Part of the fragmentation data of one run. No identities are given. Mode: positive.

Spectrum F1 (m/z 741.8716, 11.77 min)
strong (>30%): 226.949 336.927 404.912 430.909
medium (5-30%): 265.961 200.954 333.949 362.928 158.963 634.893

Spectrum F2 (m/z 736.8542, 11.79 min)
strong (>30%): 226.949 430.909 362.926 566.881 634.871
medium (5-30%): 158.959 702.872 431.912 556.785 498.895

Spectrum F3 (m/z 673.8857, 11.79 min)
strong (>30%): 226.948 200.951 265.961 158.965 336.930 362.927
medium (5-30%): 129.987 430.933 401.938 438.187

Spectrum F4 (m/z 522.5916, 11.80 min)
strong (>30%): 522.596
medium (5-30%): 205.044 501.434 209.012 254.272 306.154 385.202 158.959 200.951 282.312

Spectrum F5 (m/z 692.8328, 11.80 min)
strong (>30%): 226.949 352.897
medium (5-30%): 158.960 362.921 336.923 377.267 294.932 420.893 140.957 266.965

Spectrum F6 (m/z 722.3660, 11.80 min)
strong (>30%): 685.432 226.948 447.899 362.922
medium (5-30%): 158.958 430.914 404.904 537.942 311.924 540.893

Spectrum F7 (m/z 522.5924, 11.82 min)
strong (>30%): 522.596
medium (5-30%): 158.965 182.083 294.931 162.943 122.946 226.950 463.270 278.727 359.200

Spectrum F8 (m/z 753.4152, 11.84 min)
strong (>30%): 685.433 686.445
medium (5-30%): 362.930 709.378 430.905 687.437 710.387 324.171 711.370 524.487

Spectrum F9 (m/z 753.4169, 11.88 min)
strong (>30%): 685.432 686.428
medium (5-30%): 711.372 709.365 710.379 540.871 216.916 688.461 687.438 159.001

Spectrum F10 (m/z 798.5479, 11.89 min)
strong (>30%): 136.110 226.950
medium (5-30%): 121.084 137.117 498.893 543.453 136.131 362.917 430.907 556.852

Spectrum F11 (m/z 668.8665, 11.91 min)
strong (>30%): 226.949 362.921
medium (5-30%): 430.911 634.876 498.892 566.880 311.921 158.962 294.933 568.905

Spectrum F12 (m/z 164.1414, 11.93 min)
strong (>30%): 134.094 135.102 164.139 120.078 149.119
medium (5-30%): 148.111 118.065 108.082 121.089 150.117

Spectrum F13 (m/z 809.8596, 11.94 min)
strong (>30%): 150.125
medium (5-30%): 226.945 265.957 404.905 362.928 469.924 401.935 151.136 336.920 402.935

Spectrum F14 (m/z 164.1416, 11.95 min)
strong (>30%): 135.102 134.092
medium (5-30%): 149.117 119.072 136.104 120.078 164.140 91.053 133.076 148.109

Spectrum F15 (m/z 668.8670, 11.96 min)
strong (>30%): 226.949 430.912 362.923 634.867 566.893
medium (5-30%): 498.893 355.924 136.105 639.083 431.915

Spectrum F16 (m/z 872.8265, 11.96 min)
strong (>30%): 226.949 430.912
medium (5-30%): 498.888 362.922 422.884 158.963 634.871 704.876 364.920 702.861

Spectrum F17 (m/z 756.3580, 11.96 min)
strong (>30%): 226.947 265.961
medium (5-30%): 158.960 685.429 337.168 567.891 430.907 472.899 508.905 712.432

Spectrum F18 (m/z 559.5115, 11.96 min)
strong (>30%): 559.511
medium (5-30%): 226.948 158.962 216.919 235.125 218.916 300.906 217.914
weak (<5%): 214.989 200.948

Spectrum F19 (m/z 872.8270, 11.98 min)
strong (>30%): 226.948 430.913
medium (5-30%): 265.951 362.923 294.930 242.924 770.837 634.869 227.952 295.956

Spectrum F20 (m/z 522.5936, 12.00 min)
strong (>30%): 522.592
medium (5-30%): 226.954 200.949
weak (<5%): 451.144 351.053 368.828 216.905 366.931 238.104 520.886

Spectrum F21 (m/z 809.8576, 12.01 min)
strong (>30%): 150.125 226.949 265.959
medium (5-30%): 472.902 200.947 336.925 469.923 151.130 430.895 362.916

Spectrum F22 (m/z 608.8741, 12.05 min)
strong (>30%): 200.948 226.950 265.956 158.960
medium (5-30%): 336.932 132.987 375.219 270.979 463.336 266.958

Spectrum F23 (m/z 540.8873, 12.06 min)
strong (>30%): 200.951
medium (5-30%): 226.947 129.987 299.302 158.962 197.966 218.920 351.146 254.284 243.937

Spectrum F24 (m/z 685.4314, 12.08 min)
strong (>30%): 685.431 226.945
medium (5-30%): 265.957 430.910 413.266 619.588 472.926 596.373 366.885 366.093

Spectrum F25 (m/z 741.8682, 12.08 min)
strong (>30%): 265.958 226.949 433.228 336.923 362.933 401.938 158.967 200.952 266.963
medium (5-30%): 268.931

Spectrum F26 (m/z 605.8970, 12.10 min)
strong (>30%): 200.948 265.961 226.951
medium (5-30%): 336.916 362.926 129.987 603.406 294.922 174.946 132.987

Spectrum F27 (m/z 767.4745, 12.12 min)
strong (>30%): 226.949 362.925 430.911
medium (5-30%): 767.474 498.899 294.937 158.962 227.956 431.909
weak (<5%): 150.127

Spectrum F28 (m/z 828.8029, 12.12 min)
strong (>30%): 226.947 826.704
medium (5-30%): 200.951 420.889 422.871 352.889 825.697 430.909 488.862 362.921

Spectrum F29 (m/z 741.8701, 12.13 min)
strong (>30%): 226.947 433.233
medium (5-30%): 430.907 200.949 265.963 336.921 333.944 498.880 362.929 294.943

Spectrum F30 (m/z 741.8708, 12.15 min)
strong (>30%): 226.949 265.958 336.922 313.268 433.233 158.961
medium (5-30%): 430.912 200.947 469.912 470.935

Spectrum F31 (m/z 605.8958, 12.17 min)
strong (>30%): 200.950 226.949 265.961 129.991 158.961
medium (5-30%): 603.406 336.923 355.085 259.195 514.887

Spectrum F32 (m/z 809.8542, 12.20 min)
strong (>30%): 226.948 150.127 336.922 430.912
medium (5-30%): 362.926 333.941 404.911 294.938 265.962 498.892

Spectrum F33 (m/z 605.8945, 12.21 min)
strong (>30%): 226.946 265.961 200.951 129.992
medium (5-30%): 242.924 336.912 310.939 158.965 404.915 389.463

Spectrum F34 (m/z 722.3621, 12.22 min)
strong (>30%): 226.951 430.909 447.900 362.917
medium (5-30%): 608.877 685.421 710.025 653.596 336.923 311.924

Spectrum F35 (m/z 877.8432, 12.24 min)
strong (>30%): 226.948 430.910 875.713 469.915 472.897 404.918 540.884
medium (5-30%): 566.909 362.921 498.936

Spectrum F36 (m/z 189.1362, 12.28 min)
strong (>30%): 134.094 149.117 174.115
medium (5-30%): 145.086 121.089 146.100 106.910 150.124 158.087 151.053

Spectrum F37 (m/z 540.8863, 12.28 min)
strong (>30%): 200.948 158.960 129.987
medium (5-30%): 197.973 243.940 404.931 161.020 226.950 135.003 132.990

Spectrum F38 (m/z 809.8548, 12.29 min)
strong (>30%): 265.958 226.950 150.128 362.922 336.927 469.927 158.967 472.905
medium (5-30%): 540.878 401.941

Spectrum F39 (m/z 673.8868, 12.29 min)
strong (>30%): 265.962 226.951 200.952 158.962
medium (5-30%): 434.898 336.924 242.924 333.962 430.903 201.946

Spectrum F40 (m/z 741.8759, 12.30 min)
strong (>30%): 265.962 226.948 433.231 336.925 200.949 362.922 430.911 401.940
medium (5-30%): 266.975 313.267

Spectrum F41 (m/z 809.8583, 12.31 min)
strong (>30%): 226.950 265.962 150.128 401.932
medium (5-30%): 158.965 336.922 430.914 200.950 294.935 362.928

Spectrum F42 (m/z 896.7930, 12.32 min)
strong (>30%): 226.951
medium (5-30%): 472.893 488.882 362.930 158.961 825.686 702.852 197.973 200.957 352.890

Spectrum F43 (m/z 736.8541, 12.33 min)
strong (>30%): 226.950 430.913 362.925
medium (5-30%): 158.961 566.885 702.870 634.873 498.905 227.949 294.937

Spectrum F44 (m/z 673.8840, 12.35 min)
strong (>30%): 226.952 265.963 200.952 242.926 336.933
medium (5-30%): 430.915 158.963 437.178 227.949 266.987

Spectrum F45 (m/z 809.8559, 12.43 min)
strong (>30%): 150.132 226.958 265.977 336.938 472.931 401.949 431.941
medium (5-30%): 294.972 362.948 200.955

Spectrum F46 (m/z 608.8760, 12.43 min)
strong (>30%): 226.959 200.959 265.972 158.970
medium (5-30%): 129.993 515.919 242.930 268.984 132.993 241.989

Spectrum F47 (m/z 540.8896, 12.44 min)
strong (>30%): 200.958 226.961
medium (5-30%): 129.992 158.964 539.361 310.940 131.002 525.369 315.215 336.941

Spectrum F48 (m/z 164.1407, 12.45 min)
strong (>30%): 135.109 134.103 136.113
medium (5-30%): 120.085 148.120 149.126 121.093 118.066 147.110 151.105

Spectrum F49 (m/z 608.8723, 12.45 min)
strong (>30%): 200.961 226.962 265.972 227.965
medium (5-30%): 336.941 158.973 266.983 106.959 407.220 218.933

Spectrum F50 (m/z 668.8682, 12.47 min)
strong (>30%): 226.964 430.938 362.949 498.933 566.919 158.970
medium (5-30%): 634.918 420.921 227.964 647.898

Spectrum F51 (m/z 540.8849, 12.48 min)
strong (>30%): 200.964 265.977 336.949 226.963
medium (5-30%): 270.025 175.965 300.289 158.972 107.973 135.012

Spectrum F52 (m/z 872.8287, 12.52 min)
strong (>30%): 226.969
medium (5-30%): 362.953 634.948 430.951 566.945 770.913 158.979 498.942 838.887 567.013

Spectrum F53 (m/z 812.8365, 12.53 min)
strong (>30%): 150.139 226.970 158.973 608.936
medium (5-30%): 404.936 676.919 265.983 605.960 401.964 741.936

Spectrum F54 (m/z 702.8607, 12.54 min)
strong (>30%): 226.971
medium (5-30%): 362.960 294.961 158.977 430.953 227.974
weak (<5%): 498.949

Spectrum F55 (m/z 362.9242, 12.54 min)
strong (>30%): 158.977 226.974
medium (5-30%): 240.077 242.066 90.985 230.083 134.113 225.161 231.074 132.010

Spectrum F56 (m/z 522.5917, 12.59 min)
strong (>30%): 200.974 385.231 516.371 270.995 158.985 504.393 388.225 249.947 249.981 226.977

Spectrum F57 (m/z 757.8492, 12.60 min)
strong (>30%): 226.975 362.967
medium (5-30%): 619.608 430.976 216.948 634.940 281.962 488.926 745.939 150.142

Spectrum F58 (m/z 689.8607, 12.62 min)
strong (>30%): 226.979 430.967 619.592 420.939 352.938 362.978
medium (5-30%): 541.037 540.946 472.960 487.103

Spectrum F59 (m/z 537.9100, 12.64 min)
strong (>30%): 200.978 197.999 226.982
medium (5-30%): 265.994 130.004 158.980 535.359 487.890 305.256 336.957

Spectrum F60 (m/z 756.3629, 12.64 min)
strong (>30%): 226.981 362.975 430.986 566.955
medium (5-30%): 430.959 620.597 712.463 634.984 418.984 608.951

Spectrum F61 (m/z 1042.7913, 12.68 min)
strong (>30%): 634.981 498.978 226.984 566.973 430.981 770.974 362.982 838.968 702.968
medium (5-30%): 158.990

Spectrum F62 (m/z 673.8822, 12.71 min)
strong (>30%): 226.989 266.003 158.989 200.982 362.989 336.979
medium (5-30%): 130.003 198.001 393.362 162.881

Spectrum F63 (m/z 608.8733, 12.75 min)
strong (>30%): 200.983 226.983 243.979 336.985 265.999 158.985
medium (5-30%): 135.021 227.984 90.991 267.022

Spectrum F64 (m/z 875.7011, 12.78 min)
strong (>30%): 430.954 226.970 362.960 401.974 702.922 158.976 294.966
medium (5-30%): 469.968 571.510 770.901

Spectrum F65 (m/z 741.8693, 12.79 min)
strong (>30%): 226.970 265.985 336.956 401.978
medium (5-30%): 430.957 472.945 200.967 404.947 362.958 381.326

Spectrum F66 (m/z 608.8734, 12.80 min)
strong (>30%): 200.959 226.960
medium (5-30%): 336.936 129.993 227.950 266.968 373.206 243.954 504.912 197.985

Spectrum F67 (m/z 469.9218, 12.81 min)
strong (>30%): 129.990
medium (5-30%): 197.980 200.953 158.964 132.992 385.146 362.946 150.135 265.976 226.955

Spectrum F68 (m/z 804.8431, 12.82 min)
strong (>30%): 226.973 430.960 362.967 498.947
medium (5-30%): 566.949 634.937 158.981 770.924 537.958 703.949

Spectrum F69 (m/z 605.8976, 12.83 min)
strong (>30%): 265.985 200.973 130.001 226.975 197.995 336.963
medium (5-30%): 294.964 602.575 266.991 141.102

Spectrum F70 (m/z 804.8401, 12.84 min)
strong (>30%): 226.995 431.000 567.009 295.000 635.000 499.000 363.001 500.006
medium (5-30%): 158.996 703.008

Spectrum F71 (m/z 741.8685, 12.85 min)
strong (>30%): 226.996 266.014 200.992 336.992
medium (5-30%): 431.002 363.001 514.986 158.995 354.972 448.012

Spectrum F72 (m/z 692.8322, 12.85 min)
strong (>30%): 226.996 200.987
medium (5-30%): 362.995 158.993 218.961 216.967 336.987 431.002 295.005 354.968

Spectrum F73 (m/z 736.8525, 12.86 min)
strong (>30%): 226.984 430.983 362.984
medium (5-30%): 498.976 566.982 634.982 702.970 158.987 70.919 531.949

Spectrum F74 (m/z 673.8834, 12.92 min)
strong (>30%): 265.963 226.953 200.951 430.921
medium (5-30%): 158.964 336.929 498.932 294.939 242.926 106.978

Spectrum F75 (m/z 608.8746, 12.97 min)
strong (>30%): 200.971 226.971 336.961
medium (5-30%): 265.986 404.947 135.014 378.948 130.000 216.953 198.001

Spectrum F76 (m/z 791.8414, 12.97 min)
strong (>30%): 226.972
medium (5-30%): 430.957 158.978 469.954 472.947 363.969 516.026 770.915 661.172 285.089

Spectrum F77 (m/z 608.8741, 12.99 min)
strong (>30%): 200.978 226.980
medium (5-30%): 265.996 158.982 336.976 130.006 242.974 242.760 271.014 467.915

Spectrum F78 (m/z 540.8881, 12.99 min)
strong (>30%): 200.977
medium (5-30%): 226.977 130.005 198.001 201.979 136.027 279.147 107.983 243.980 268.990

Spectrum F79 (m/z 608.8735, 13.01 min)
strong (>30%): 200.985 226.989
medium (5-30%): 362.988 266.003 158.991 336.983 130.008 405.984 430.999 431.998

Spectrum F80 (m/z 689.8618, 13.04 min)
strong (>30%): 226.995 158.993
medium (5-30%): 363.003 352.973 200.993 687.610 294.995 336.995 334.014 216.963

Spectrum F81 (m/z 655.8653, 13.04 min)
strong (>30%): 226.994 430.997 362.996
medium (5-30%): 295.000 405.000 158.996 200.987 337.000 295.184 472.994

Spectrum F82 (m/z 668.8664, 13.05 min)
strong (>30%): 226.996 431.003 363.000
medium (5-30%): 567.003 499.006 158.994 635.005 294.999 432.019 568.009

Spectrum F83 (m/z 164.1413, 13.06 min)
strong (>30%): 135.132 134.123 149.148 148.141 120.106
medium (5-30%): 93.091 136.132 107.095 119.098 115.080

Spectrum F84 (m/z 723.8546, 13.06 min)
strong (>30%): 226.996
medium (5-30%): 541.006 431.004 337.005 363.000 499.002 158.994 609.002 634.997 267.021

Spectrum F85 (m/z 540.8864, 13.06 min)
strong (>30%): 200.992
medium (5-30%): 266.015 130.013 226.994 158.993 127.084 90.996 293.296 336.996 207.098

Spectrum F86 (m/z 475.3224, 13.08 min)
strong (>30%): 200.991 298.987 269.099 202.004 459.310 470.204 174.987 365.413 133.012 227.010

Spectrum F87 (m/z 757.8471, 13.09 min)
strong (>30%): 226.999 363.000 431.007 624.983 677.012
medium (5-30%): 473.010 488.992 499.006 295.002 158.998

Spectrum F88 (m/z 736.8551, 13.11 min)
strong (>30%): 226.998 363.002 431.005
medium (5-30%): 567.012 499.009 158.997 703.014 295.002 568.014 364.009

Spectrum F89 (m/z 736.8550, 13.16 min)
strong (>30%): 226.971 430.957 362.959
medium (5-30%): 566.941 498.951 634.940 158.978 702.929 227.976 431.956

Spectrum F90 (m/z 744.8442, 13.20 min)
strong (>30%): 226.950 336.923 200.950 404.911 362.921
medium (5-30%): 430.909 158.961 242.927 472.900 294.930

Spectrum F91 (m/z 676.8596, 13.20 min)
strong (>30%): 404.914 336.927 226.948 472.903 242.924 362.920 200.952 158.964 430.910
medium (5-30%): 634.874

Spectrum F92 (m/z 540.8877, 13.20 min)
strong (>30%): 200.950 226.949 158.965
medium (5-30%): 310.925 242.923 106.949 298.919 107.970 294.936 260.896

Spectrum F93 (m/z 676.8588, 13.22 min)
strong (>30%): 200.951 226.948 336.923
medium (5-30%): 158.962 404.914 582.870 424.893 362.925 270.993 364.934

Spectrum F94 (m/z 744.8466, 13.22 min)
strong (>30%): 226.950 472.900 362.923 608.881 430.914
medium (5-30%): 242.920 540.887 634.879 404.910 702.867

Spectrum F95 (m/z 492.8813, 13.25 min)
strong (>30%): 220.933 288.921
medium (5-30%): 158.961 90.976 418.874 188.919 246.938 282.940 221.939 224.937

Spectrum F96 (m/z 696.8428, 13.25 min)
strong (>30%): 288.920 226.951 424.893
medium (5-30%): 356.905 158.961 362.929 420.873 289.919 492.853 289.197

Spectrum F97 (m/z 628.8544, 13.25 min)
strong (>30%): 288.920
medium (5-30%): 220.930 226.952 414.872 356.910 289.914 424.892 360.859 221.942 336.931

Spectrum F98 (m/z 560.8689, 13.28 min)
strong (>30%): 288.918 220.932
medium (5-30%): 238.941 158.961 418.880 350.888 226.946 290.912 219.179 340.859

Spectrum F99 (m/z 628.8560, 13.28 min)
strong (>30%): 288.919 226.950
medium (5-30%): 220.930 158.960 290.922 540.893 289.932 384.997 242.919 286.905

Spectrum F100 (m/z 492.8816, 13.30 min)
strong (>30%): 220.932 288.922
medium (5-30%): 226.945 214.912 289.921 418.891 238.948 200.952 290.935 206.883

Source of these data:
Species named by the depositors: Scleractinia
Instrument: maXis
Preparation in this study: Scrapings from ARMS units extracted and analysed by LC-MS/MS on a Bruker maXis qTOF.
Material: ARMS unit scrapings
Setting: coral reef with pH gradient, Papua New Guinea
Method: maXis qTOF LC-MS
Project: Papua New Guinea pH gradient ARMS
Keywords: marine, coral, ARMS
Repository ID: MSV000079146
